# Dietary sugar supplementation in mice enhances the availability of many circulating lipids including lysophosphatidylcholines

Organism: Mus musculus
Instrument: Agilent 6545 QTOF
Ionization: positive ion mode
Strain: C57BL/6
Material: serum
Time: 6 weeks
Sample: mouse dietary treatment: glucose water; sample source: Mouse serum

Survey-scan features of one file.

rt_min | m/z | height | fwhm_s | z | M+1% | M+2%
1.36 | 393.2 | 2.0e3 | 2 | - | - | -
1.36 | 608.4 | 1.9e3 | 3 | 1 | 37 | -
1.36 | 158.1 | 1.9e3 | 5 | - | - | -
1.36 | 218.1 | 1.9e3 | 2 | 1 | 22 | -
1.37 | 319.1 | 7.4e3 | 3 | 1 | 10 | -
1.37 | 231.1 | 5.9e3 | 3 | 1 | 11 | -
1.37 | 363.2 | 3.6e3 | 4 | 1 | 17 | -
1.37 | 203.0 | 3.5e3 | 3 | - | - | -
1.37 | 153.1 | 3.4e3 | 5 | - | - | -
1.37 | 564.4 | 3.0e3 | 5 | 1 | 30 | -
1.37 | 169.1 | 2.4e3 | 4 | - | - | -
1.37 | 191.1 | 2.2e3 | 7 | - | - | -
1.37 | 525.3 | 2.1e3 | 2 | - | - | -
1.37 | 407.2 | 1.9e3 | 5 | - | - | -
1.37 | 451.2 | 1.8e3 | 4 | - | - | -
1.38 | 180.1 | 3.8e3 | 4 | - | - | -
1.38 | 217.1 | 3.1e3 | 2 | - | - | -
1.38 | 167.1 | 2.1e3 | 5 | - | - | -
1.38 | 154.1 | 1.9e3 | 2 | - | - | -
1.39 | 280.1 | 2.0e4 | 2 | 1 | 9 | -
1.39 | 305.2 | 8.0e3 | 2 | - | - | -
1.39 | 257.1 | 4.4e3 | 3 | 1 | 13 | -
1.39 | 275.1 | 3.9e3 | 6 | 1 | 11 | 7
1.39 | 221.0 | 3.5e3 | 2 | - | - | -
1.39 | 226.1 | 2.2e3 | 2 | - | - | -
1.39 | 203.1 | 1.9e3 | 3 | - | - | -
1.39 | 214.1 | 1.8e3 | 4 | - | - | -
1.39 | 253.1 | 1.8e3 | 4 | 1 | 22 | -
1.40 | 608.4 | 2.0e3 | 4 | - | - | -
1.40 | 481.3 | 4.4e3 | 4 | 1 | 21 | 7
1.40 | 520.3 | 3.8e3 | 6 | 1 | 28 | 8
1.40 | 191.0 | 2.0e3 | 5 | - | - | -
1.40 | 569.3 | 1.8e3 | 5 | 1 | 29 | -
1.42 | 437.2 | 6.3e3 | 5 | 1 | 21 | 5
1.42 | 476.3 | 4.9e3 | 7 | 1 | 24 | -
1.42 | 525.3 | 3.2e3 | 3 | 1 | 32 | -
1.43 | 349.2 | 1.6e4 | 4 | 1 | 14 | 3
1.43 | 393.2 | 9.5e3 | 5 | 1 | 20 | -
1.43 | 235.2 | 2.5e3 | 5 | - | - | -
1.44 | 432.3 | 5.9e3 | 7 | 1 | 22 | -
